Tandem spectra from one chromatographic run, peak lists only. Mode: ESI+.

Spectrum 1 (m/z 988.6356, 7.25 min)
Main peaks [> 20 %]: 988.636 | Other peaks [≤ 20 %]: 986.620,933.578,932.574

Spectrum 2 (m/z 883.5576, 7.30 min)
Main peaks [> 20 %]: 883.559 | Other peaks [≤ 20 %]: 881.632,881.543,827.490,455.225,255.124,237.110,209.076,181.083,123.040

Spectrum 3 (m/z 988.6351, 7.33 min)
Main peaks [> 20 %]: 988.634 | Other peaks [≤ 20 %]: 986.616,932.561,655.496,353.182,283.110,223.096,181.081,179.101,137.056

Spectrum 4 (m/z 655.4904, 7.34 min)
Main peaks [> 20 %]: 655.490,653.477 | Other peaks [≤ 20 %]: 377.265,295.148,223.094,209.077,195.099,181.082,137.057,123.040

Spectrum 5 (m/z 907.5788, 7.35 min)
Main peaks [> 20 %]: 907.577,905.563 | Other peaks [≤ 20 %]: 851.511,325.161,293.136,255.113,197.075,181.084,137.056,123.041

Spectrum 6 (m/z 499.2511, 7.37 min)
Main peaks [> 20 %]: 255.121,253.138,253.105,237.109,209.078,197.078,195.098,193.084,181.083,123.040

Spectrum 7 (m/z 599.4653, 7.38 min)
Main peaks [> 20 %]: 599.465,321.239 | Other peaks [≤ 20 %]: 597.450,329.159,319.226,295.152,237.110,209.076,181.081,123.042

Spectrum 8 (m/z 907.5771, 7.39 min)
Main peaks [> 20 %]: 907.577 | Other peaks [≤ 20 %]: 905.565,852.520,851.518,489.233,329.157,237.107,209.077,197.076,181.082

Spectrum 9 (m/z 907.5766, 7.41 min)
Main peaks [> 20 %]: 907.575 | Other peaks [≤ 20 %]: 905.561,852.520,851.511,473.233,329.156,295.151,209.077,195.097,137.057

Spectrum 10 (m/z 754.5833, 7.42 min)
Main peaks [> 20 %]: 556.509,538.500,280.263,276.268 | Other peaks [≤ 20 %]: 574.521,539.501,526.498,376.320,294.280,277.271

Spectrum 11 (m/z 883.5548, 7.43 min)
Main peaks [> 20 %]: 883.555 | Other peaks [≤ 20 %]: 881.539,827.494,255.117,237.110,197.077,195.096,193.084,181.082,123.041

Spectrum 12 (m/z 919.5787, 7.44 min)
Main peaks [> 20 %]: 919.579 | Other peaks [≤ 20 %]: 864.514,863.515

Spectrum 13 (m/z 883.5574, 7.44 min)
Main peaks [> 20 %]: 883.557 | Other peaks [≤ 20 %]: 881.544,828.498,827.495,255.119,237.108,197.081,181.084,137.056,123.040

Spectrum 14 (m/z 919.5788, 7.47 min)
Main peaks [> 20 %]: 919.578 | Other peaks [≤ 20 %]: 864.516,863.518

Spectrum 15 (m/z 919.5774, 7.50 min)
Main peaks [> 20 %]: 919.579 | Other peaks [≤ 20 %]: 864.519,863.517,407.239,279.155

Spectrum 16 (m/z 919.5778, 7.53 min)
Main peaks [> 20 %]: 919.577 | Other peaks [≤ 20 %]: 917.621,864.521,863.517,789.432,459.227,211.091,137.057,123.041

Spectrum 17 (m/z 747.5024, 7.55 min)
Main peaks [> 20 %]: 747.503 | Other peaks [≤ 20 %]: 745.487,692.438,691.444,385.184,255.119,197.077,181.080,137.056,123.040

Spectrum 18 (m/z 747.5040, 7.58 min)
Main peaks [> 20 %]: 747.504 | Other peaks [≤ 20 %]: 745.488,693.462,691.444,329.156,255.120,195.098,181.082,137.055,123.041

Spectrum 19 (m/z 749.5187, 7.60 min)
Main peaks [> 20 %]: 749.520,747.503 | Other peaks [≤ 20 %]: 694.453,693.457,691.452,255.119,209.078,195.096,137.057,123.041

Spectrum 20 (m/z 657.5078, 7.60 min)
Main peaks [> 20 %]: 657.509,655.493 | Other peaks [≤ 20 %]: 655.593,375.252,341.158,329.157,319.225,295.151,209.076,123.041

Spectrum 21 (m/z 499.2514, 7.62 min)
Main peaks [> 20 %]: 497.247,309.166,255.120,237.110,209.078,197.077,195.099,181.083,179.068,123.041

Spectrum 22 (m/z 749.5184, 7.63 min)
Main peaks [> 20 %]: 749.519 | Other peaks [≤ 20 %]: 747.505,693.456,329.158,255.119,237.111,223.092,197.076,181.081,123.040

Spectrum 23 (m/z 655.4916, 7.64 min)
Main peaks [> 20 %]: 655.492,375.251 | Other peaks [≤ 20 %]: 376.250,319.224,237.108,223.097,209.080,181.083,137.057,123.041

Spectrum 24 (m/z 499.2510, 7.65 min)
Main peaks [> 20 %]: 295.152,255.121,251.125,237.107,223.094,181.082,179.067,164.079,137.056,123.040

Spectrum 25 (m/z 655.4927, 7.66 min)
Main peaks [> 20 %]: 655.493,375.252 | Other peaks [≤ 20 %]: 376.254,319.225,311.146,295.152,255.122,209.077,181.082,123.040

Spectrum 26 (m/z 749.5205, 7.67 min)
Main peaks [> 20 %]: 749.520 | Other peaks [≤ 20 %]: 747.503,694.462,693.453,403.200,387.207,255.121,237.107,197.077,123.041

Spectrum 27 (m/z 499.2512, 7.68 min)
Main peaks [> 20 %]: 255.120,253.102,251.126,237.109,235.130,195.099,181.082,179.102,177.089,123.040

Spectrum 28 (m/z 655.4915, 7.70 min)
Main peaks [> 20 %]: 655.490,375.250 | Other peaks [≤ 20 %]: 376.253,373.236,317.209,295.151,209.076,181.083,137.056,123.040

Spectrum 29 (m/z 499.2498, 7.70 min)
Main peaks [> 20 %]: 295.153,255.121,251.123,237.110,235.130,209.078,181.081,179.067,137.056,123.039

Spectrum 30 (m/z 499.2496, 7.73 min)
Main peaks [> 20 %]: 295.152,237.109,209.078,197.077,195.099,183.061,181.082,179.066,137.055,123.040

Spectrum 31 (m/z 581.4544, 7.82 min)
Main peaks [> 20 %]: 581.455 | Other peaks [≤ 20 %]: 306.276,303.228,301.214,295.151,223.093,209.075,193.083,181.082,123.040

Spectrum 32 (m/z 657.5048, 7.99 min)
Main peaks [> 20 %]: 657.505 | Other peaks [≤ 20 %]: 369.186,341.154,329.155,321.239,237.108,209.076,197.075,137.055,123.040

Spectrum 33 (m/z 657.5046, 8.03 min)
Main peaks [> 20 %]: 657.506 | Other peaks [≤ 20 %]: 375.248,341.159,329.155,319.223,313.160,237.107,223.090,209.078,123.040

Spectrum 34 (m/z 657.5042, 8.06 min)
Main peaks [> 20 %]: 657.505,375.249 | Other peaks [≤ 20 %]: 341.157,320.227,319.221,313.159,255.119,195.096,181.081,123.039

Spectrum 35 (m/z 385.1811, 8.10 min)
Main peaks [> 20 %]: 255.118,183.062,181.083,137.055,123.040,121.062 | Other peaks [≤ 20 %]: 383.205,237.109,197.080,179.064

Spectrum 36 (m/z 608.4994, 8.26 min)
Main peaks [> 20 %]: 608.501 | Other peaks [≤ 20 %]: 606.444,605.429,327.224,323.195,237.108,209.076,197.075,137.055,123.040

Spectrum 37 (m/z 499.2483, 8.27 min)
Main peaks [> 20 %]: 255.119,253.103,237.106,209.078,197.075,195.099,183.063,181.083,137.055,123.040

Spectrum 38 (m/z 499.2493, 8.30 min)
Main peaks [> 20 %]: 295.154,255.118,237.108,235.129,223.092,195.097,193.082,181.084,123.040,121.061

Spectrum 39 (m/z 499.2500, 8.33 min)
Main peaks [> 20 %]: 497.267,267.117,255.119,237.108,223.091,195.095,181.082,179.067,137.054,123.039

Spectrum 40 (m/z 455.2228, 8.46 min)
Main peaks [> 20 %]: 455.229,267.120,265.105,235.129,209.075,197.077,193.083,181.083,123.040,121.059

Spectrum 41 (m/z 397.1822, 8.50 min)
Main peaks [> 20 %]: 397.177,307.148,267.118,237.107,223.092,209.077,207.098,183.062,123.040,121.060

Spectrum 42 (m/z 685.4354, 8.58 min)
Main peaks [> 20 %]: 685.435 | Other peaks [≤ 20 %]: 385.182,329.156,255.119,209.076,197.077,195.097,181.083,137.055,123.040

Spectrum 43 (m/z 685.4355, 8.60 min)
Main peaks [> 20 %]: 685.435

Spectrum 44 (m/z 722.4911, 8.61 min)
Main peaks [> 20 %]: 686.439,685.435 | Other peaks [≤ 20 %]: 664.457,663.453,608.394,607.391,552.331,551.328,496.267,495.264

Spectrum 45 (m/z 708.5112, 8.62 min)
Main peaks [> 20 %]: 663.453,608.393,607.389,552.332,551.328,496.267,495.264 | Other peaks [≤ 20 %]: 687.469,664.453,439.198

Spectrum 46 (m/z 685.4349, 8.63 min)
Main peaks [> 20 %]: 685.435

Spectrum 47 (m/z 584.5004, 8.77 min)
Main peaks [> 20 %]: 584.500,308.293,306.279 | Other peaks [≤ 20 %]: 326.306,324.287,307.280,209.076,195.097,181.083,123.040

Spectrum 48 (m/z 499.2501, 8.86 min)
Main peaks [> 20 %]: 295.153,255.120,237.110,223.091,221.115,197.077,195.098,181.082,137.056,123.041

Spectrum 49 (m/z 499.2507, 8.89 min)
Main peaks [> 20 %]: 295.150,251.121,237.108,223.094,195.098,183.062,181.082,179.067,137.057,123.040

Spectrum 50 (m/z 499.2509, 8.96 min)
Main peaks [> 20 %]: 499.251,255.120,237.109,223.092,197.078,183.064,181.083,179.068,137.055,123.040

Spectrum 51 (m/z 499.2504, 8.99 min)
Main peaks [> 20 %]: 255.120,237.110,235.130,223.094,197.077,195.098,181.081,137.057,123.040,121.061

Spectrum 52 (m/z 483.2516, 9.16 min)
Main peaks [> 20 %]: 351.176,295.151,237.106,223.092,209.075,197.075,195.096,181.082,123.040,122.097

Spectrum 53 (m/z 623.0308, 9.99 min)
Main peaks [> 20 %]: 623.032,558.016,540.008,477.989,475.994,393.975 | Other peaks [≤ 20 %]: 455.986,415.963,413.979,331.953

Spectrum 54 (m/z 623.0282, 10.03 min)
Main peaks [> 20 %]: 623.028,558.018,540.002,477.985,475.993 | Other peaks [≤ 20 %]: 541.009,455.981,393.969,331.949,289.943

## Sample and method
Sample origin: Exophiala bonariae
Acquired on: impact HD
Preparation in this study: Fungi grown on Cheerios-based solid medium, extracted, and analysed by LC-MS/MS on a Bruker impact HD QTOF.
Material: fungal culture extract
Medium: Cheerios-based medium
Project: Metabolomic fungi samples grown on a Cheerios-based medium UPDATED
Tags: Metabolomic, fungi, Microbes, Cheerios
